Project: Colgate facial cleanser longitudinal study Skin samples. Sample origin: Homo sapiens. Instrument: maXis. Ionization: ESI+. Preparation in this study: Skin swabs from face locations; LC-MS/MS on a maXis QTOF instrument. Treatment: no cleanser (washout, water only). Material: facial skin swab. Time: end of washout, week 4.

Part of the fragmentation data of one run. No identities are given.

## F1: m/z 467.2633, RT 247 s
{100.047, 117},{121.041, 109},{157.118, 82},{165.088, 82}
{180.102, 92},{183.050, 79},{191.067, 102},{193.088, 96}
{193.120, 143},{196.106, 105},{205.082, 76},{231.087, 77}
{231.142, 86},{242.086, 106},{251.120, 230},{261.102, 117}
{261.160, 105},{262.115, 76},{271.108, 101},{279.084, 90}
{293.146, 99},{315.154, 85},{318.160, 109},{340.156, 89}
{372.114, 96},{382.224, 85},{393.210, 83},{415.129, 83}
{418.187, 95},{433.245, 109},{449.269, 117},{449.303, 111}
{450.240, 155},{450.280, 172},{465.259, 338},{467.258, 999}

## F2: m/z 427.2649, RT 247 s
{97.057, 564},{99.042, 475},{109.066, 435},{117.085, 580}
{125.051, 443},{125.103, 524},{140.076, 564},{143.109, 862}
{165.098, 733},{166.061, 507},{167.104, 669},{168.099, 411}
{175.103, 564},{175.131, 483},{179.135, 419},{181.076, 411}
{205.114, 500},{208.138, 492},{211.080, 669},{211.109, 669}
{217.151, 556},{227.174, 427},{230.101, 451},{240.140, 435}
{253.164, 709},{273.136, 773},{275.125, 411},{294.151, 451}
{313.168, 475},{323.078, 556},{325.254, 492},{345.190, 620}
{409.219, 524},{409.271, 749},{425.232, 596},{425.303, 999}

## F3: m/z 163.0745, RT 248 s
{91.056, 42},{99.065, 82},{105.032, 612},{106.035, 93}
{131.046, 49},{163.073, 999}

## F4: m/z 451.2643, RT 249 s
{137.050, 42},{139.038, 42},{177.121, 48},{180.076, 52}
{181.079, 43},{183.093, 55},{188.086, 44},{222.184, 58}
{229.137, 56},{235.099, 52},{240.118, 64},{247.097, 48}
{251.124, 185},{252.116, 46},{257.064, 52},{267.132, 52}
{273.064, 45},{273.147, 45},{291.150, 115},{307.139, 54}
{309.161, 70},{310.167, 48},{317.207, 60},{318.201, 52}
{323.171, 47},{335.175, 68},{338.179, 53},{349.202, 68}
{353.243, 45},{363.206, 60},{392.242, 51},{393.227, 68}
{414.210, 49},{433.256, 80},{449.226, 289},{451.264, 999}

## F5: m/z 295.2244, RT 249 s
{97.096, 140},{99.078, 81},{121.103, 123},{127.113, 87}
{139.073, 64},{139.109, 70},{151.110, 201},{157.062, 44}
{160.126, 64},{161.130, 220},{163.103, 72},{165.123, 103}
{167.144, 44},{171.113, 47},{172.999, 44},{173.104, 56}
{179.144, 110},{180.146, 45},{182.113, 49},{183.132, 44}
{185.128, 44},{189.115, 173},{191.137, 58},{199.135, 43}
{207.144, 45},{209.156, 57},{231.199, 57},{241.187, 55}
{243.169, 51},{259.208, 88},{259.243, 53},{277.209, 999}
{277.260, 105},{278.209, 233},{279.227, 49},{293.172, 43}

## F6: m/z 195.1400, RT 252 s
{93.068, 394},{106.082, 247},{133.086, 367},{149.161, 798}
{153.050, 742},{177.134, 422},{179.052, 449},{195.140, 999}

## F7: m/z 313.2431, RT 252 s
{93.069, 215},{95.050, 232},{105.036, 266},{109.099, 215}
{109.115, 215},{112.076, 222},{113.091, 218},{125.134, 198}
{143.080, 293},{144.059, 273},{149.054, 283},{155.089, 201}
{155.108, 460},{158.085, 198},{162.098, 235},{166.087, 249}
{173.104, 245},{173.119, 504},{174.130, 215},{181.159, 389}
{192.107, 252},{199.129, 201},{203.176, 406},{210.194, 205}
{211.068, 239},{213.139, 413},{223.140, 201},{223.184, 215}
{254.103, 215},{258.196, 262},{269.065, 208},{277.218, 549}
{280.230, 239},{295.133, 365},{295.224, 999},{295.312, 314}

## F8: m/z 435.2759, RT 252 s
{85.065, 64},{109.062, 49},{123.115, 61},{163.035, 75}
{171.044, 57},{175.140, 49},{189.058, 51},{196.093, 57}
{205.152, 81},{208.061, 57},{209.069, 55},{214.009, 51}
{214.984, 53},{215.072, 56},{215.121, 70},{233.032, 85}
{233.086, 124},{236.099, 60},{239.163, 75},{247.149, 65}
{251.102, 50},{265.202, 49},{269.213, 62},{291.119, 58}
{309.103, 51},{317.122, 55},{317.150, 50},{319.137, 51}
{398.209, 64},{417.254, 50},{417.295, 95},{417.375, 67}
{433.228, 65},{433.263, 112},{433.309, 108},{435.273, 999}

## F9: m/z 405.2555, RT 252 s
{91.054, 485},{93.042, 378},{93.071, 500},{95.108, 454}
{97.062, 500},{99.038, 674},{111.080, 628},{113.047, 454}
{135.114, 424},{155.070, 447},{167.076, 378},{178.130, 568}
{194.126, 371},{223.138, 447},{225.109, 553},{243.167, 348}
{245.191, 394},{252.106, 378},{265.140, 386},{266.216, 378}
{267.169, 409},{271.288, 477},{272.041, 462},{277.184, 447}
{279.102, 363},{281.174, 416},{283.052, 492},{286.155, 576}
{293.248, 651},{370.239, 401},{386.142, 356},{387.245, 470}
{387.287, 999},{390.245, 470},{403.236, 659},{403.260, 697}

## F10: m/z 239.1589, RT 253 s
{81.060, 545},{81.079, 363},{83.071, 412},{93.064, 533}
{95.078, 593},{105.032, 345},{105.081, 206},{111.073, 218}
{127.070, 418},{147.108, 618},{159.137, 381},{163.056, 545}
{163.092, 926},{177.163, 999},{183.112, 375},{226.078, 357}

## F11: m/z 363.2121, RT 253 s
{115.086, 170},{125.093, 177},{145.054, 208},{148.098, 222}
{164.072, 170},{167.031, 167},{167.070, 668},{167.098, 737}
{168.055, 167},{174.005, 170},{188.100, 245},{189.153, 232}
{191.115, 164},{201.064, 167},{203.095, 290},{204.090, 167}
{204.114, 170},{235.056, 222},{253.174, 164},{269.139, 164}
{271.150, 218},{271.176, 205},{271.216, 545},{272.171, 164}
{272.224, 205},{303.038, 201},{303.082, 177},{326.175, 225}
{345.124, 286},{345.196, 999},{345.241, 273},{345.273, 167}
{346.194, 273},{346.215, 280},{347.193, 256},{361.150, 280}

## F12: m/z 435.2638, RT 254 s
{96.052, 47},{111.075, 47},{147.094, 47},{177.052, 76}
{180.992, 41},{181.126, 50},{183.093, 38},{193.039, 65}
{197.056, 47},{207.133, 45},{208.073, 40},{215.164, 39}
{222.110, 50},{237.088, 39},{246.178, 51},{256.086, 41}
{263.105, 51},{263.154, 43},{279.049, 38},{291.173, 95}
{291.220, 94},{293.114, 46},{293.156, 57},{298.147, 50}
{325.157, 43},{329.691, 50},{347.214, 59},{351.184, 82}
{381.234, 39},{398.191, 40},{400.255, 41},{417.185, 52}
{417.258, 165},{418.210, 41},{433.247, 297},{435.265, 999}

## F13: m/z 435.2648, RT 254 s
{79.051, 238},{159.090, 211},{165.023, 223},{167.046, 434}
{173.087, 207},{177.025, 250},{177.124, 284},{183.034, 288}
{183.079, 211},{192.052, 219},{192.078, 365},{208.059, 330}
{209.041, 257},{209.068, 434},{209.092, 330},{219.072, 211}
{221.122, 338},{224.096, 219},{225.132, 227},{228.071, 281}
{251.097, 227},{263.110, 234},{267.201, 211},{275.081, 242}
{276.172, 238},{356.173, 238},{375.251, 223},{383.191, 219}
{401.237, 223},{414.165, 246},{417.230, 334},{433.097, 261}
{433.159, 284},{433.223, 999},{433.274, 515},{433.312, 634}

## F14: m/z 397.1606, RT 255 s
{97.021, 70},{99.061, 119},{106.026, 102},{125.098, 71}
{133.039, 69},{143.111, 107},{147.033, 80},{153.106, 101}
{159.039, 77},{163.027, 103},{163.078, 99},{175.027, 545}
{175.054, 169},{176.045, 107},{181.123, 87},{189.087, 89}
{210.100, 78},{217.036, 106},{231.084, 71},{243.140, 71}
{245.048, 81},{245.103, 758},{245.158, 149},{277.099, 91}
{280.136, 77},{285.128, 72},{309.077, 95},{327.078, 226}
{327.124, 86},{327.146, 70},{338.231, 84},{360.232, 114}
{379.220, 84},{395.216, 115},{395.260, 83},{397.158, 999}

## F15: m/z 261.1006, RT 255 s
{175.097, 839},{179.105, 999},{187.135, 866},{189.112, 693}
{208.140, 773},{213.084, 906},{217.069, 493},{218.990, 706}
{235.054, 573},{243.189, 719},{243.243, 586},{244.131, 453}
{259.056, 506}

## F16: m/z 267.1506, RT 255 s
{93.062, 221},{111.038, 266},{135.101, 67},{153.121, 206}
{173.042, 243},{197.075, 172},{203.139, 240},{205.150, 180}
{209.187, 225},{213.126, 97},{220.160, 97},{240.137, 64}
{244.082, 198},{249.089, 299},{249.110, 150},{251.093, 213}
{267.149, 999}

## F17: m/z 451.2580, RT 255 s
{99.078, 124},{101.062, 152},{123.044, 174},{139.052, 205}
{184.084, 121},{193.101, 110},{208.137, 168},{217.110, 112}
{228.135, 135},{232.103, 148},{232.133, 143},{233.037, 115}
{233.084, 110},{234.159, 168},{235.173, 163},{239.128, 124}
{243.126, 110},{245.141, 282},{247.125, 307},{249.107, 117}
{253.203, 161},{267.144, 190},{291.140, 135},{293.164, 126}
{305.128, 119},{307.106, 124},{309.165, 280},{326.259, 112}
{333.245, 132},{334.168, 225},{364.163, 159},{375.189, 148}
{415.226, 130},{433.252, 176},{449.214, 540},{449.256, 999}

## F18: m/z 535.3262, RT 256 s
{111.078, 143},{121.036, 123},{135.123, 113},{137.027, 110}
{137.054, 130},{143.123, 162},{145.103, 105},{149.106, 115}
{160.097, 135},{177.087, 144},{191.094, 112},{234.064, 131}
{243.145, 116},{249.148, 185},{261.158, 110},{264.121, 123}
{296.142, 138},{304.119, 105},{317.132, 116},{317.199, 102}
{336.159, 139},{337.115, 195},{361.187, 118},{377.263, 112}
{419.202, 187},{419.254, 220},{435.260, 135},{454.253, 102}
{475.217, 120},{478.294, 110},{517.259, 118},{517.315, 118}
{533.277, 236},{533.322, 438},{533.389, 112},{535.333, 999}

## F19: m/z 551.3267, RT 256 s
{125.099, 193},{139.076, 200},{163.080, 276},{179.105, 193}
{181.048, 225},{195.105, 206},{205.157, 266},{211.134, 206}
{212.163, 295},{230.111, 193},{243.171, 235},{244.033, 181}
{265.148, 222},{311.193, 184},{317.174, 247},{322.017, 193}
{335.179, 181},{340.119, 238},{359.145, 336},{371.247, 203}
{375.176, 250},{391.169, 314},{391.218, 235},{395.203, 289}
{397.318, 225},{411.230, 203},{435.250, 308},{465.322, 206}
{491.256, 203},{531.223, 187},{531.327, 184},{536.337, 228}
{548.323, 225},{549.282, 599},{549.314, 999},{549.377, 327}

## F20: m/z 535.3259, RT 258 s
{101.071, 152},{120.062, 159},{133.103, 143},{161.063, 136}
{161.129, 157},{180.109, 232},{188.074, 145},{208.074, 141}
{213.090, 129},{227.136, 154},{239.109, 129},{282.114, 138}
{289.175, 152},{297.135, 220},{309.169, 247},{318.160, 136}
{319.017, 182},{319.170, 179},{338.368, 148},{351.178, 129}
{354.098, 125},{379.214, 236},{407.242, 143},{417.219, 150}
{419.169, 141},{419.235, 216},{421.263, 136},{431.254, 145}
{433.231, 159},{456.227, 127},{459.245, 145},{473.182, 148}
{478.298, 179},{497.280, 175},{533.233, 245},{533.306, 999}

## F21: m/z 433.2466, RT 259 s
{93.071, 70},{97.100, 88},{105.068, 61},{125.098, 84}
{155.069, 55},{167.078, 50},{171.101, 223},{172.104, 49}
{175.043, 49},{183.026, 47},{188.150, 49},{189.113, 248}
{201.118, 47},{217.143, 207},{219.072, 61},{221.170, 50}
{227.130, 485},{228.122, 149},{233.105, 50},{241.147, 58}
{243.130, 58},{245.138, 999},{246.134, 106},{259.154, 88}
{263.110, 53},{277.128, 50},{295.178, 60},{333.161, 70}
{369.152, 54},{377.194, 50},{397.215, 167},{415.232, 628}
{416.260, 62},{417.234, 66},{431.201, 71},{431.246, 92}

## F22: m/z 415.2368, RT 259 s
{125.098, 237},{125.133, 185},{126.073, 146},{127.081, 170}
{133.070, 185},{167.043, 132},{167.072, 141},{177.090, 176}
{181.045, 182},{183.066, 152},{183.139, 272},{189.112, 882}
{191.056, 211},{203.109, 173},{203.141, 170},{207.077, 149}
{220.105, 173},{227.140, 205},{239.150, 258},{248.168, 173}
{267.058, 129},{269.057, 173},{270.213, 141},{279.204, 196}
{295.097, 185},{297.227, 190},{311.224, 199},{323.177, 141}
{329.044, 146},{363.255, 132},{363.281, 158},{379.246, 296}
{382.272, 135},{413.230, 264},{413.260, 167},{415.243, 999}

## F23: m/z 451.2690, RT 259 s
{147.108, 139},{160.084, 119},{165.090, 121},{167.110, 134}
{183.123, 163},{207.095, 130},{207.131, 124},{211.060, 119}
{211.081, 117},{223.072, 137},{233.127, 124},{245.151, 301}
{245.189, 117},{249.086, 121},{249.154, 130},{273.179, 119}
{291.134, 128},{291.168, 121},{299.238, 126},{309.180, 234}
{333.187, 121},{338.211, 130},{351.203, 234},{355.402, 143}
{383.146, 143},{397.202, 175},{402.141, 145},{415.197, 134}
{418.199, 132},{431.213, 141},{433.305, 264},{449.202, 295}
{449.230, 381},{449.276, 258},{449.326, 160},{451.274, 999}

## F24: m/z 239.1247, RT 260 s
{83.081, 277},{109.092, 337},{151.080, 190},{163.073, 999}
{164.071, 398},{193.122, 180},{194.141, 305},{197.054, 134}

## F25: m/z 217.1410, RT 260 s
{91.055, 229},{97.097, 999},{107.085, 259},{125.092, 328}
{135.088, 259},{153.107, 373},{159.113, 313},{171.150, 84}
{177.099, 293},{177.124, 293},{213.249, 75}

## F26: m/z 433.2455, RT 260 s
{89.061, 108},{125.093, 154},{135.120, 75},{137.060, 123}
{139.119, 133},{169.100, 97},{171.098, 167},{176.126, 80}
{189.112, 619},{201.148, 102},{203.118, 95},{209.077, 152}
{221.105, 87},{223.163, 76},{227.126, 887},{228.140, 110}
{231.117, 81},{243.127, 79},{245.142, 654},{246.143, 211}
{249.137, 77},{266.104, 77},{271.162, 81},{293.138, 75}
{299.116, 119},{318.170, 130},{321.237, 81},{397.216, 205}
{398.238, 205},{415.228, 999},{415.283, 171},{416.235, 318}
{417.242, 79},{431.235, 101},{431.342, 76},{433.248, 752}

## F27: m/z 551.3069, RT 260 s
{99.021, 187},{99.088, 298},{115.953, 208},{132.968, 175}
{133.951, 241},{145.105, 190},{165.084, 205},{167.098, 202}
{177.124, 217},{184.072, 232},{193.099, 211},{195.110, 202}
{281.069, 199},{293.214, 214},{307.128, 208},{309.161, 247}
{323.178, 223},{327.104, 181},{327.156, 217},{350.188, 205}
{351.171, 232},{357.135, 196},{364.182, 214},{365.199, 190}
{391.202, 223},{393.152, 208},{400.194, 181},{409.192, 187}
{428.165, 202},{435.232, 352},{492.239, 190},{517.322, 205}
{523.230, 184},{548.308, 223},{549.291, 999},{549.383, 376}

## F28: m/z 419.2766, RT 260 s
{100.049, 500},{119.083, 357},{120.068, 385},{153.090, 599}
{167.080, 685},{169.076, 371},{181.047, 678},{189.088, 478}
{191.081, 378},{199.137, 328},{211.097, 407},{215.125, 364}
{217.089, 349},{221.077, 628},{223.141, 357},{226.140, 342}
{233.104, 478},{235.140, 492},{243.176, 385},{247.090, 407}
{251.121, 335},{264.092, 500},{265.090, 371},{279.166, 442}
{295.203, 349},{304.211, 371},{357.210, 385},{383.265, 400}
{385.235, 970},{389.166, 349},{399.255, 563},{401.266, 556}
{403.217, 371},{403.254, 371},{417.192, 385},{417.273, 999}

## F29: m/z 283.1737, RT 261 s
{107.048, 999},{108.051, 54},{117.069, 44},{117.089, 88}
{122.071, 59},{147.078, 130},{148.086, 73},{151.075, 35}
{159.126, 69},{189.131, 204},{190.129, 48},{190.178, 33}
{209.079, 59},{219.215, 49},{223.200, 53},{239.125, 63}
{243.240, 39},{249.161, 73},{251.204, 76},{265.151, 49}
{281.168, 82}

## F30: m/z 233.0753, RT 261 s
{136.076, 40},{190.112, 62},{215.147, 182},{217.038, 51}
{233.078, 999}
